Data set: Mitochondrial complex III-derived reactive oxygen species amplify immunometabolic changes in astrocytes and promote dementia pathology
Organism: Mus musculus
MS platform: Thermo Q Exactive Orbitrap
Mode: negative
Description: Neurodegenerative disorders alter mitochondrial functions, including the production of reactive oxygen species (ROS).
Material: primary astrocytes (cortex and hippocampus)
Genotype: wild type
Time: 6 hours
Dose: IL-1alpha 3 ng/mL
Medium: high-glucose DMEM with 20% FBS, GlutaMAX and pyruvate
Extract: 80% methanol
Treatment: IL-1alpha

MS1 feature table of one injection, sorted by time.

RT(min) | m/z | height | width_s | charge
11.83 | 407.010 | 5.4e4 | 10 | -
11.83 | 392.996 | 4.7e4 | 11 | -
11.83 | 89.035 | 4.5e4 | 6 | -
11.83 | 569.064 | 4.4e4 | 6 | -
11.85 | 291.048 | 2.8e5 | 15 | -
11.85 | 265.018 | 2.6e5 | 15 | -
11.85 | 170.833 | 1.4e5 | 13 | -
11.85 | 330.996 | 9.3e4 | 7 | -
11.85 | 187.010 | 8.6e4 | 76 | -
11.85 | 244.031 | 8.3e4 | 12 | -
11.85 | 246.062 | 7.6e4 | 15 | -
11.85 | 355.028 | 6.4e4 | 7 | -
11.85 | 219.999 | 5.4e4 | 6 | -
11.85 | 126.056 | 5.0e4 | 65 | -
11.85 | 150.056 | 4.3e4 | 45 | -
11.85 | 458.067 | 4.1e4 | 5 | -
11.87 | 204.051 | 1.6e5 | 13 | -
11.87 | 132.040 | 1.6e5 | 19 | -
11.87 | 382.100 | 1.3e5 | 12 | -
11.87 | 94.981 | 1.2e5 | 77 | -
11.87 | 270.101 | 1.0e5 | 71 | -
11.87 | 295.031 | 9.6e4 | 11 | -
11.87 | 168.836 | 8.3e4 | 10 | -
11.87 | 342.995 | 8.3e4 | 15 | -
11.87 | 114.936 | 5.7e4 | 33 | -
11.87 | 139.051 | 5.4e4 | 29 | -
11.87 | 80.917 | 4.3e4 | 20 | -
11.87 | 295.007 | 4.3e4 | 11 | -
11.89 | 349.093 | 3.3e5 | 12 | -
11.89 | 258.982 | 1.4e5 | 17 | -
11.89 | 184.022 | 1.0e5 | 12 | -
11.89 | 325.041 | 9.5e4 | 9 | -
11.89 | 203.029 | 8.7e4 | 75 | -
11.89 | 436.038 | 8.1e4 | 7 | -
11.89 | 171.102 | 7.6e4 | 50 | -
11.89 | 279.981 | 6.7e4 | 16 | -
11.89 | 325.029 | 5.6e4 | 6 | -
11.89 | 285.026 | 4.3e4 | 20 | -
11.89 | 102.028 | 4.3e4 | 47 | -
11.89 | 224.068 | 4.2e4 | 10 | -
11.91 | 197.970 | 2.5e5 | 12 | -
11.91 | 116.972 | 1.5e5 | 18 | -
11.91 | 295.018 | 6.1e4 | 10 | -
11.91 | 217.021 | 5.7e4 | 9 | -
11.91 | 172.098 | 5.0e4 | 15 | -
11.91 | 227.201 | 4.7e4 | 5 | -
11.91 | 149.024 | 4.7e4 | 50 | -
11.91 | 276.986 | 4.2e4 | 9 | -
11.91 | 322.069 | 4.2e4 | 12 | -
11.91 | 149.994 | 4.0e4 | 17 | -
11.93 | 121.029 | 4.0e5 | 407 | -
11.93 | 122.025 | 4.0e5 | 17 | 1
11.93 | 221.024 | 2.0e5 | 78 | -
11.93 | 293.010 | 1.1e5 | 10 | -
11.93 | 191.056 | 1.1e5 | 89 | -
11.93 | 117.929 | 9.4e4 | 26 | -
11.93 | 217.018 | 8.3e4 | 12 | -
11.93 | 276.039 | 8.0e4 | 18 | -
11.93 | 121.031 | 7.3e4 | 56 | -
11.93 | 209.934 | 7.3e4 | 13 | -
11.93 | 469.077 | 4.7e4 | 12 | -
11.93 | 323.078 | 4.3e4 | 9 | -
11.93 | 135.020 | 4.1e4 | 24 | -
11.95 | 278.981 | 5.9e5 | 16 | -
11.95 | 242.052 | 4.3e5 | 15 | -
11.95 | 200.056 | 4.0e5 | 12 | 1
11.95 | 281.030 | 3.7e5 | 10 | -
11.95 | 308.098 | 3.2e5 | 15 | 1
11.95 | 210.931 | 2.7e5 | 12 | -
11.95 | 194.046 | 2.4e5 | 13 | -
11.95 | 237.988 | 1.9e5 | 11 | -
11.95 | 277.033 | 1.9e5 | 16 | -
11.95 | 125.024 | 1.8e5 | 93 | -
11.95 | 304.044 | 1.6e5 | 16 | -
11.95 | 253.009 | 1.6e5 | 11 | -
11.95 | 176.056 | 1.5e5 | 18 | -
11.95 | 175.061 | 1.4e5 | 13 | -
11.95 | 365.001 | 5.7e4 | 5 | -
11.95 | 135.971 | 5.5e4 | 57 | -
11.95 | 227.015 | 5.5e4 | 49 | -
11.95 | 555.153 | 4.3e4 | 6 | -
11.95 | 286.912 | 4.1e4 | 9 | -
11.95 | 189.040 | 4.0e4 | 21 | -
11.97 | 275.125 | 5.7e5 | 11 | 1
11.97 | 222.015 | 4.4e5 | 11 | 1
11.97 | 312.025 | 2.9e5 | 9 | -
11.97 | 175.025 | 2.4e5 | 11 | -
11.97 | 334.054 | 2.4e5 | 13 | -
11.97 | 195.906 | 2.0e5 | 43 | -
11.97 | 282.023 | 2.0e5 | 12 | -
11.97 | 215.024 | 1.9e5 | 11 | -
11.97 | 334.007 | 1.9e5 | 9 | -
11.97 | 303.012 | 1.8e5 | 10 | -
11.97 | 321.067 | 1.3e5 | 16 | -
11.97 | 260.980 | 1.3e5 | 21 | -
11.97 | 228.965 | 1.1e5 | 9 | -
11.97 | 268.983 | 9.2e4 | 15 | -
11.97 | 199.967 | 8.9e4 | 12 | -
11.97 | 151.040 | 8.5e4 | 82 | -
11.97 | 259.970 | 8.3e4 | 11 | -
